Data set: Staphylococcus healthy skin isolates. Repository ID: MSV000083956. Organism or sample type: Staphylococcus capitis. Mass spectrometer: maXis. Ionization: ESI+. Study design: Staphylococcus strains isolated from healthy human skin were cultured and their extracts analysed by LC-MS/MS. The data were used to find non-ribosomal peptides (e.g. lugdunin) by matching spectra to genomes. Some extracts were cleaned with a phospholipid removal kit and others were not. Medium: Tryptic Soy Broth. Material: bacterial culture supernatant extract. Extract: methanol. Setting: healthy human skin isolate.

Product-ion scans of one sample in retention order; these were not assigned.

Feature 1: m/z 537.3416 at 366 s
- (537.3441,100)
- (197.1105,28)
- (330.9967,25)
- (516.1937,20)
- (499.1460,15)
- (397.1862,15)
- (504.3692,15)
- (494.0004,14)
- (519.2679,14)
- (320.9615,14)
- (295.0645,14)
- (321.0967,13)
- (421.9105,10)
- (410.7724,8)
- (294.0764,5)

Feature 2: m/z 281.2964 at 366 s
- (281.2935,100)
- (243.2099,11)
- (235.1234,11)
- (242.2816,8)
- (273.1082,7)
- (227.2016,7)

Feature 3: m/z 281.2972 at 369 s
- (281.2943,100)
- (265.1293,14)
- (161.1332,12)
- (112.0961,5)

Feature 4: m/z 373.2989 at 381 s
- (355.2836,100)
- (299.2567,38)
- (356.2866,22)
- (281.2363,17)
- (358.0783,17)
- (242.1981,17)
- (319.2867,15)
- (85.0871,14)
- (203.1883,14)
- (165.1654,13)
- (211.1477,12)
- (369.0647,12)
- (133.1026,12)
- (129.0548,12)
- (155.1318,11)
- (219.2225,9)
- (355.1457,7)
- (193.0311,5)
- (245.2257,4)
- (357.2734,4)

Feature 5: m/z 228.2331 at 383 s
- (228.2356,100)
- (211.1126,12)
- (181.0975,7)
- (204.0161,6)
- (181.0859,6)
- (185.1525,5)
- (170.9718,5)
- (164.9346,5)
- (211.1908,3)
- (155.1642,2)
- (168.8981,2)
- (125.0955,1)

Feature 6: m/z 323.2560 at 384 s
- (323.2526,100)
- (265.2543,26)
- (224.1051,21)
- (299.0778,18)
- (317.0273,16)
- (263.0409,14)
- (167.1477,12)
- (175.0863,8)

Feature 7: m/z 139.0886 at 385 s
- (139.0870,100)
- (121.0241,23)

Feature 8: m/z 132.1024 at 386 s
- (132.0994,100)
- (86.0962,55)

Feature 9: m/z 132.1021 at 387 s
- (132.1033,100)
- (86.0991,71)

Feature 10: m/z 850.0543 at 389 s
- (807.9957,100)
- (850.0497,24)
- (676.9771,19)
- (583.9699,15)
- (502.1268,12)
- (808.9793,12)
- (563.9489,11)
- (763.0818,11)
- (652.0262,11)
- (807.9042,10)
- (296.9799,10)
- (494.1276,10)
- (807.8294,9)
- (451.9633,9)
- (677.0110,9)
- (388.7916,8)
- (268.9292,8)
- (299.9314,8)
- (432.8935,8)
- (482.0057,8)
- (230.1132,8)
- (297.9730,8)
- (521.9582,8)
- (245.9323,7)
- (267.0175,7)
- (358.0027,7)
- (415.0685,7)
- (432.9332,7)

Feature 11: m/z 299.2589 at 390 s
- (95.0853,100)
- (281.2512,79)
- (85.0615,70)
- (126.1366,68)
- (245.2195,68)
- (111.1119,64)
- (253.2586,64)
- (245.1279,58)
- (88.0587,54)
- (167.1423,53)
- (264.2228,52)
- (133.1003,51)
- (181.1959,48)
- (263.2274,47)
- (243.1806,41)
- (281.2065,39)
- (283.2092,39)

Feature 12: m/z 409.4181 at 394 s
- (123.1190,100)
- (113.1007,25)
- (175.0248,23)
- (392.3491,23)
- (343.2300,22)
- (270.2723,18)
- (393.3834,18)
- (164.9224,16)
- (336.2903,16)
- (311.1416,14)
- (385.0488,11)
- (122.0699,7)

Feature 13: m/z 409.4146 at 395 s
- (409.4181,100)
- (270.2735,32)
- (171.1405,28)
- (240.1541,21)
- (201.1212,20)
- (321.1526,19)
- (84.0816,18)
- (257.1012,17)
- (213.1283,16)
- (407.3163,16)
- (373.1605,14)
- (260.9694,13)
- (239.1517,12)
- (407.2664,12)
- (202.9664,12)
- (112.0827,11)
- (313.1143,11)
- (124.1092,10)
- (212.8427,6)

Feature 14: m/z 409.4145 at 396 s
- (409.4191,100)
- (375.3195,13)
- (393.3780,10)
- (249.1651,10)
- (123.1181,9)
- (212.1458,9)
- (300.2652,7)
- (253.1908,6)
- (336.3031,6)
- (367.0907,5)

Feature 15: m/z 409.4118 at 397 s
- (409.4143,100)
- (299.1798,10)
- (321.0844,10)
- (115.0822,9)
- (257.9707,9)
- (392.3674,8)
- (305.2289,7)
- (268.2649,7)
- (344.1808,7)
- (301.1446,5)

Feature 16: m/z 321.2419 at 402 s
- (160.0151,100)
- (151.0936,90)
- (230.9207,84)

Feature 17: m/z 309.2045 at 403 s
- (309.2037,100)
- (239.0951,26)
- (86.0920,24)
- (237.0987,24)
- (254.1156,23)
- (127.0316,21)
- (157.0004,18)
- (250.8581,18)
- (249.1822,18)
- (80.9485,17)
- (307.2323,16)
- (270.2684,15)
- (307.3005,14)

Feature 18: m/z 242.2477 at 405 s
- (242.2484,100)
- (88.0685,11)
- (128.9935,5)
- (197.1261,4)

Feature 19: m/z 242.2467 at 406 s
- (242.2505,100)
- (225.1233,14)

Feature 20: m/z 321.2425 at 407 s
- (321.2414,100)
- (319.2316,7)

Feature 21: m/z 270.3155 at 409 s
- (270.3189,100)
- (127.1126,7)
- (163.0352,7)
- (219.2120,6)
- (191.1818,6)
- (251.1645,5)
- (211.1552,5)
- (133.0937,5)
- (230.0459,5)
- (253.1490,3)
- (211.0425,3)

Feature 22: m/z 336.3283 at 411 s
- (336.3314,100)
- (109.0994,44)
- (319.2957,36)
- (294.2835,22)
- (156.1335,17)
- (138.9163,16)
- (94.0756,16)
- (114.0884,15)
- (86.0531,15)
- (139.1510,14)
- (237.2216,13)
- (313.0844,12)
- (235.0809,12)
- (135.1156,12)
- (312.9736,12)
- (334.0979,12)
- (105.0697,11)
- (277.1284,11)
- (95.0838,10)
- (320.3021,10)
- (275.0296,9)
- (303.1134,7)
- (99.0534,5)
- (175.9794,5)
- (231.1607,4)

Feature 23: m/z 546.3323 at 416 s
- (487.2945,100)
- (375.1712,61)
- (263.0488,61)
- (488.2866,25)
- (431.2347,23)
- (319.1056,19)
- (264.0449,12)
- (451.2101,11)
- (120.0853,10)
- (487.2045,10)
- (376.0398,8)
- (516.2262,7)
- (431.1901,7)
- (378.1716,6)
- (320.0729,6)
- (481.8236,6)
- (542.9796,5)
- (432.2371,4)

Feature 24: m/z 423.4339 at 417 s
- (423.4315,100)
- (246.9933,11)
- (123.1193,7)
- (298.0037,7)
- (412.1593,7)
- (421.2362,7)
- (378.2295,6)
- (284.2883,5)

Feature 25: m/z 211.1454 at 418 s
- (211.1474,100)
- (98.0558,12)
- (184.1539,9)
- (183.1206,8)
- (154.0715,7)
- (164.9357,6)
- (153.0351,5)
- (193.0904,4)

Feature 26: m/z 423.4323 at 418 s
- (423.4297,100)
- (406.3915,30)
- (123.1105,23)
- (389.3439,19)
- (373.2380,18)
- (351.3614,14)
- (181.0898,14)
- (174.0096,13)
- (337.1521,12)
- (284.2964,11)
- (367.2026,11)
- (283.9527,8)
- (350.1471,6)

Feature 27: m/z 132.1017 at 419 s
- (132.1024,100)
- (104.5213,10)

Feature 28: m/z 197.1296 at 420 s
- (197.1323,100)
- (80.9445,19)
- (124.1202,16)
- (169.1331,11)
- (179.1015,6)
- (110.0975,6)

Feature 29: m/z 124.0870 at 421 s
- (124.0868,100)
- (81.0728,18)

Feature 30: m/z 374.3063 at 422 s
- (374.3096,100)
- (155.1017,18)
- (239.8640,17)
- (233.1154,14)
- (293.1572,12)
- (359.2668,12)
- (165.9286,11)
- (222.8890,11)
- (339.1512,11)
- (350.0870,11)
